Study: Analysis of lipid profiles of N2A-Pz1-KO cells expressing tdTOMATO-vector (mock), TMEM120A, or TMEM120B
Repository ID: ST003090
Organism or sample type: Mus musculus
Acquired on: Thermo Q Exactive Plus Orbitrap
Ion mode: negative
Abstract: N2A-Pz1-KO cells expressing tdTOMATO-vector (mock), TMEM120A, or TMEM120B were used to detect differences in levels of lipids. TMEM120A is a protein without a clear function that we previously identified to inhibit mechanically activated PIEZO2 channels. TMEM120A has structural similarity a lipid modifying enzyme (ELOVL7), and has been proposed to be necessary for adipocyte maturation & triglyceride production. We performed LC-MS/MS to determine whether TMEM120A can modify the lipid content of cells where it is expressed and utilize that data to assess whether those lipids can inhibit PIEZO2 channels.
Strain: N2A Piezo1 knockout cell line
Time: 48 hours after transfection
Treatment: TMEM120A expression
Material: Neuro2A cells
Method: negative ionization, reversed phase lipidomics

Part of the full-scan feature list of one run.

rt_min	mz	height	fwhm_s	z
13.15	906.607	1.0e5	10	1
13.15	834.587	7.0e4	7	-
13.15	781.502	6.6e4	6	-
13.15	752.538	6.3e4	4	-
13.15	1133.706	5.3e4	7	-
13.15	277.144	5.0e4	11	-
13.15	805.502	4.7e4	10	-
13.15	213.150	7.8e4	23	-
13.15	970.616	4.8e4	7	-
13.16	897.589	2.3e5	7	-
13.16	848.555	1.4e5	4	-
13.16	801.550	8.0e4	9	-
13.16	659.513	6.1e4	11	-
13.16	917.607	5.7e4	6	-
13.17	772.552	2.3e5	17	1
13.17	827.582	1.3e5	11	-
13.17	1191.773	1.3e5	7	1
13.17	690.436	1.0e5	9	-
13.17	934.299	7.7e4	13	-
13.17	513.358	7.6e4	12	-
13.17	1027.573	6.2e4	8	-
13.17	734.462	6.1e4	9	-
13.17	623.418	6.0e4	4	-
13.17	738.499	5.8e4	13	-
13.17	221.023	4.9e4	15	-
13.18	969.612	9.4e4	6	-
13.18	851.567	9.2e4	12	-
13.18	717.616	6.9e4	8	-
13.19	460.330	3.3e5	10	1
13.19	840.582	1.1e5	3	-
13.19	848.556	1.0e5	8	-
13.19	746.346	7.3e4	9	-
13.19	735.539	6.2e4	6	-
13.19	832.572	5.9e4	9	-
13.19	425.344	5.0e4	5	-
13.19	661.481	5.0e4	6	-
13.20	383.353	2.8e5	22	1
13.20	694.504	2.6e5	10	1
13.20	733.539	1.6e5	10	-
13.20	795.649	1.0e5	9	-
13.20	892.532	9.3e4	6	1
13.20	879.663	6.5e4	8	-
13.20	271.228	5.9e4	13	-
13.20	470.421	5.4e4	10	-
13.21	796.551	1.2e5	5	-
13.21	701.504	1.2e5	12	-
13.21	857.556	1.2e5	10	-
13.21	742.335	7.0e4	8	-
13.21	799.664	5.3e4	12	-
13.21	544.449	1.8e5	9	1
13.21	387.328	7.0e4	7	-
13.21	267.233	4.8e4	8	-
13.22	250.145	1.5e5	18	-
13.22	722.535	1.3e5	10	1
13.22	816.568	1.3e5	7	-
13.22	572.472	1.2e5	11	-
13.22	760.588	9.8e4	8	-
13.22	412.285	8.9e4	16	-
13.22	734.536	7.6e4	11	-
13.22	760.556	5.0e4	12	-
13.23	257.240	1.1e5	14	-
13.23	663.479	9.0e4	10	-
13.23	797.554	7.1e4	16	-
13.23	630.510	5.7e4	3	-
13.24	633.486	3.3e5	12	-
13.24	901.583	2.4e5	11	-
13.24	716.524	1.7e5	4	-
13.24	804.568	1.1e5	10	-
13.24	241.144	5.6e4	26	-
13.24	546.447	5.1e4	7	-
13.24	315.229	4.9e4	7	-
13.25	425.363	3.0e5	11	1
13.25	737.496	2.7e5	11	-
13.25	515.389	2.4e5	19	-
13.25	717.509	9.1e4	7	-
13.26	860.545	1.3e5	10	-
13.26	794.593	6.3e4	12	-
13.26	986.783	5.1e4	12	-
13.26	229.969	5.1e4	13	-
13.26	245.984	4.9e4	3	-
13.27	748.949	3.9e5	8	2
13.27	794.541	2.0e5	12	-
13.27	662.476	1.5e5	11	-
13.27	1114.723	1.4e5	6	2
13.27	257.239	7.5e4	3	-
13.27	497.421	7.2e4	7	-
13.27	467.447	6.2e4	13	-
13.27	407.389	5.0e4	5	-
13.27	201.941	4.8e4	6	-
13.27	412.379	4.8e4	6	-
13.28	874.572	2.8e5	13	-
13.28	768.514	1.8e5	13	-
13.28	720.519	9.0e4	11	-
13.28	858.553	7.1e4	8	-
13.28	786.512	6.0e4	12	1
13.28	902.587	1.7e5	12	-
13.28	634.490	1.6e5	11	-
13.28	972.591	1.5e5	13	-
13.28	861.588	5.0e4	4	-
13.29	1014.813	1.1e5	12	1
13.29	473.282	6.2e4	25	-
13.30	759.556	1.3e5	9	-
13.30	795.541	7.2e4	16	-
13.30	687.498	6.7e4	10	-
13.31	1115.726	1.7e5	6	-
13.31	495.303	5.4e4	7	-
13.31	939.598	5.3e4	5	-
13.32	761.957	3.8e5	14	-
13.32	763.600	2.8e5	10	1
13.32	877.584	2.5e5	16	-
13.32	712.493	2.4e5	15	1
13.32	1128.733	1.1e5	10	-
13.32	750.454	7.4e4	12	-
13.32	1116.228	6.6e4	9	-
13.32	484.351	6.3e4	6	-
13.32	918.609	5.8e4	3	-
13.32	318.904	5.3e4	6	-
13.33	351.327	3.3e5	11	1
13.33	971.588	2.7e5	13	-
13.33	1128.232	2.0e5	9	1
13.33	776.264	6.0e4	9	-
13.33	986.499	5.0e4	8	-
13.34	775.599	2.7e5	13	1
13.34	873.589	2.5e5	13	1
13.34	716.525	1.5e5	5	1
13.34	575.410	1.1e5	15	1
13.34	257.240	9.0e4	4	-
13.34	769.519	7.7e4	17	-
13.34	934.581	6.8e4	11	1
13.34	784.670	5.5e4	8	-
13.34	228.205	5.1e4	10	-
13.34	762.459	3.4e5	15	-
13.34	596.516	1.8e5	10	-
13.34	852.600	1.8e5	12	-
13.34	749.556	1.2e5	15	-
13.34	233.045	6.4e4	18	-
13.34	523.020	5.1e4	9	-
13.35	1127.730	1.7e5	7	-
13.35	516.392	1.1e5	23	-
13.35	656.525	9.8e4	9	-
13.35	852.626	9.8e4	15	-
13.35	793.288	8.0e4	12	-
13.35	836.605	7.9e4	8	-
13.35	534.488	7.3e4	3	-
13.35	933.131	6.6e4	6	2
13.35	875.542	6.3e4	14	-
13.35	654.377	5.6e4	7	-
13.35	270.252	5.4e4	12	-
13.35	592.434	5.1e4	9	-
13.35	814.679	4.9e4	5	-
13.36	853.299	3.4e5	9	1
13.36	954.570	1.7e5	14	1
13.36	820.553	1.7e5	25	-
13.36	284.259	1.1e5	11	-
13.36	1140.737	9.8e4	4	-
13.36	874.337	7.0e4	10	-
13.36	860.566	6.6e4	11	-
13.36	820.608	6.0e4	6	-
13.36	432.340	5.8e4	4	-
13.37	769.235	1.5e5	8	-
13.37	483.347	1.5e5	8	-
13.37	650.440	7.7e4	18	-
13.37	253.144	6.7e4	5	-
13.37	740.547	5.6e4	4	-
13.37	288.998	4.9e4	27	-
13.38	659.501	3.0e5	14	1
13.38	1135.722	1.5e5	18	-
13.38	777.568	6.9e4	6	-
13.38	853.603	6.7e4	18	-
13.38	932.623	5.3e4	11	-
13.38	492.888	5.2e4	4	-
13.38	211.134	5.0e4	6	-
13.39	880.599	6.0e4	14	-
13.40	878.594	3.5e5	13	-
13.40	227.054	1.7e5	9	-
13.40	213.150	5.6e4	11	-
13.40	960.598	5.2e4	7	-
13.41	1141.239	9.5e4	9	-
13.41	211.098	8.0e4	14	-
13.41	735.555	2.2e5	13	-
13.41	877.639	1.6e5	9	-
13.41	922.581	1.6e5	9	1
13.41	259.999	1.2e5	21	-
13.41	980.585	9.3e4	9	-
13.41	771.501	8.0e4	8	-
13.41	657.529	4.8e4	7	-
13.42	792.534	3.1e5	12	-
13.42	888.353	1.3e5	10	1
13.42	820.589	1.1e5	10	-
13.42	1136.725	1.0e5	17	-
13.43	893.626	3.5e5	6	1
13.43	832.570	2.1e5	11	-
13.43	946.643	7.4e4	6	-
13.43	315.254	6.9e4	8	-
13.43	768.294	6.8e4	7	-
13.43	859.536	5.5e4	5	-
13.44	846.343	2.2e5	10	-
13.44	770.498	1.1e5	13	-
13.44	290.969	5.4e4	9	-
13.44	981.589	4.9e4	7	-
13.45	879.598	2.0e5	13	-
13.45	748.553	1.9e5	16	-
13.45	653.373	1.2e5	14	-
13.45	865.312	9.6e4	13	-
13.45	874.642	9.4e4	11	-
13.45	397.368	8.4e4	22	-
13.45	657.494	8.4e4	10	-
13.45	477.358	8.2e4	7	-
13.45	584.517	7.4e4	5	-
13.46	819.552	3.5e5	14	-
13.46	797.606	1.6e5	9	1
13.46	490.891	1.5e5	18	-
13.46	742.523	1.0e5	7	1
13.46	239.060	8.8e4	20	-
13.46	949.602	8.0e4	11	-
13.46	855.273	6.6e4	8	-
13.46	895.632	5.7e4	4	-
13.47	690.499	2.8e5	13	1
13.47	876.636	2.8e5	13	-
13.47	794.257	1.5e5	6	-
13.47	567.356	1.4e5	8	2
13.47	545.384	1.2e5	11	-
13.47	756.459	1.1e5	6	-
13.47	946.141	9.7e4	5	-
13.47	612.521	7.1e4	5	-
13.47	928.609	6.3e4	6	-
13.47	719.505	6.1e4	5	-
13.47	468.247	5.0e4	3	-
13.47	558.466	3.8e5	9	1
13.47	816.294	2.6e5	9	-
13.47	903.599	2.2e5	11	-
13.47	488.894	1.7e5	30	-
13.47	823.570	1.5e5	9	-
13.47	736.556	1.2e5	11	-
13.47	623.481	1.1e5	6	-
13.47	899.605	1.1e5	7	1
13.47	794.530	9.0e4	5	-
13.47	720.483	7.4e4	6	-
13.47	1137.731	5.6e4	5	-
13.48	828.577	3.1e5	11	-
13.48	464.335	2.3e5	5	-
13.48	814.630	2.2e5	9	-
13.48	586.488	2.0e5	7	-
13.48	477.371	1.5e5	7	-
13.48	948.599	1.3e5	10	-
13.48	833.573	9.8e4	12	-
13.48	510.340	9.7e4	6	-
13.48	750.511	9.0e4	10	-
13.48	529.279	8.8e4	6	-
13.48	468.331	8.3e4	5	-
13.48	504.390	8.3e4	7	-
13.48	585.379	6.7e4	6	-
13.48	263.034	6.5e4	6	-
13.48	765.518	6.4e4	6	-
13.48	745.520	5.8e4	6	-
13.48	857.244	5.7e4	4	-
13.49	490.379	3.3e5	7	-
13.49	488.379	2.9e5	8	1
13.49	428.873	2.7e5	18	-
13.49	820.512	2.4e5	8	1
13.49	580.363	2.1e5	9	2
13.49	218.031	2.1e5	8	-
13.49	796.513	1.8e5	8	1
13.49	829.597	1.8e5	15	-
13.49	312.172	1.7e5	11	-
13.49	621.583	1.6e5	11	1
13.49	873.638	1.6e5	8	-
13.49	219.027	1.5e5	9	-
13.49	814.595	1.3e5	9	-
13.49	562.374	1.3e5	6	-
13.49	467.244	1.3e5	16	-
13.49	812.585	1.3e5	10	-
13.49	742.539	1.2e5	10	-
13.49	217.035	1.1e5	9	-
13.49	844.514	1.1e5	10	1
13.49	818.549	1.0e5	6	-
13.49	508.341	1.0e5	9	-
13.49	533.382	9.3e4	11	-
13.49	587.371	8.9e4	7	-
13.49	864.636	7.4e4	17	-
13.49	740.546	7.1e4	4	-
13.49	929.613	6.0e4	8	-
13.49	232.049	5.9e4	13	-
13.50	535.360	2.9e5	9	-
13.50	337.236	2.2e5	18	1
13.50	787.578	1.5e5	8	-
13.50	854.269	1.5e5	14	-
13.50	439.379	1.4e5	17	-
13.50	305.023	1.2e5	7	-
13.50	293.179	1.0e5	11	-
13.50	783.518	9.3e4	8	-
13.50	479.323	9.0e4	11	-
13.50	288.994	8.1e4	66	-
13.50	511.335	8.1e4	5	-
13.50	751.514	7.0e4	8	-
13.50	780.534	6.1e4	6	-
13.51	863.333	2.6e5	10	1
13.51	855.247	1.9e5	9	-
13.51	527.431	1.8e5	10	-
13.51	677.505	1.5e5	15	-
13.51	485.272	1.5e5	4	-
13.51	1161.737	1.3e5	10	-
13.51	492.350	1.1e5	7	-
13.51	780.332	1.0e5	8	-
13.51	399.348	9.7e4	9	-
13.51	563.371	9.4e4	8	-
13.51	521.360	8.9e4	8	-
13.51	519.364	8.2e4	7	-
13.51	558.364	8.1e4	7	-
13.51	769.691	8.1e4	4	-
13.51	757.503	7.2e4	10	-
13.51	534.363	6.7e4	6	-
13.51	495.363	6.3e4	10	-
13.51	807.552	5.8e4	7	-
13.52	694.271	3.8e5	6	1
13.52	435.315	2.1e5	8	-
13.52	721.290	1.8e5	7	-
13.52	780.251	1.7e5	6	-
13.52	586.375	1.6e5	6	-
13.52	759.502	1.5e5	16	-
13.52	692.452	1.4e5	12	1
13.52	518.367	9.8e4	5	-
13.52	755.957	9.6e4	8	-
13.52	836.314	9.3e4	9	-
13.52	807.269	8.7e4	7	-
13.52	792.250	7.8e4	4	-
13.52	485.363	7.6e4	7	-
13.52	206.007	6.7e4	10	-
13.53	509.337	2.1e5	8	-
13.53	375.303	2.0e5	7	1
13.53	904.605	1.4e5	13	-
13.53	870.529	9.8e4	7	-
13.53	817.297	9.6e4	9	-
13.53	233.045	9.0e4	14	-
13.53	834.588	8.7e4	7	-
13.53	736.478	8.4e4	13	-
13.53	894.610	3.4e5	13	1
13.53	648.497	2.8e5	6	1
13.53	655.389	1.9e5	8	-
13.53	752.540	1.8e5	7	1
13.53	829.580	1.6e5	11	-
13.53	886.581	1.5e5	8	-
13.53	900.636	1.1e5	11	-
13.53	1162.740	1.0e5	15	-
13.53	708.547	8.5e4	8	-
13.53	926.650	8.1e4	9	-
13.54	297.153	4.0e5	10	1
13.54	846.530	2.2e5	9	-
13.54	326.187	1.5e5	11	-
13.54	685.347	1.4e5	9	1
13.54	482.327	1.1e5	15	-
13.54	255.160	7.8e4	15	-
13.54	559.359	7.7e4	6	-
13.54	528.435	6.3e4	8	-
13.55	824.583	3.3e5	12	1
13.55	762.568	2.1e5	9	1
13.55	703.521	1.3e5	5	-
13.55	426.876	1.2e5	17	-
13.55	801.586	1.2e5	10	-
13.55	531.466	1.1e5	6	-
13.55	845.570	8.5e4	6	-
13.55	403.316	6.2e4	4	-
13.56	447.345	2.4e5	8	-
13.56	924.596	2.0e5	11	1
13.56	839.604	9.0e4	8	-
13.56	492.889	8.1e4	11	-
13.56	444.355	8.1e4	7	-
13.56	241.020	7.5e4	9	-
13.57	854.595	4.1e5	7	1
13.57	401.344	2.7e5	9	-
13.57	847.533	1.5e5	7	-
13.57	770.530	1.1e5	5	-
13.57	262.038	7.5e4	9	-
13.57	265.048	5.1e4	4	-
13.58	871.619	1.5e5	6	-
13.58	869.229	1.3e5	6	-
13.58	718.538	9.8e4	7	-
13.58	383.353	7.5e4	3	-
13.58	871.533	5.1e4	4	-
13.59	393.374	3.8e5	13	1
13.59	768.534	3.4e5	5	-
13.59	952.290	2.5e5	9	-
13.59	513.488	2.1e5	11	1
13.59	401.319	1.9e5	5	-
13.59	1072.893	1.1e5	4	1
13.59	499.473	1.1e5	8	-
13.59	448.349	9.5e4	8	-
13.59	1137.736	6.8e4	8	1
13.59	241.144	6.8e4	12	-
13.59	211.134	6.4e4	9	-
13.59	883.536	5.2e4	4	-
13.60	555.510	3.9e5	9	1
13.60	1174.766	2.2e5	13	-
13.60	838.600	1.8e5	7	-
13.60	838.621	1.8e5	4	1
13.60	445.351	1.6e5	9	-
13.60	558.485	1.4e5	6	1
13.60	591.572	1.3e5	13	1
13.60	575.410	9.9e4	10	-
13.60	461.330	9.4e4	6	-
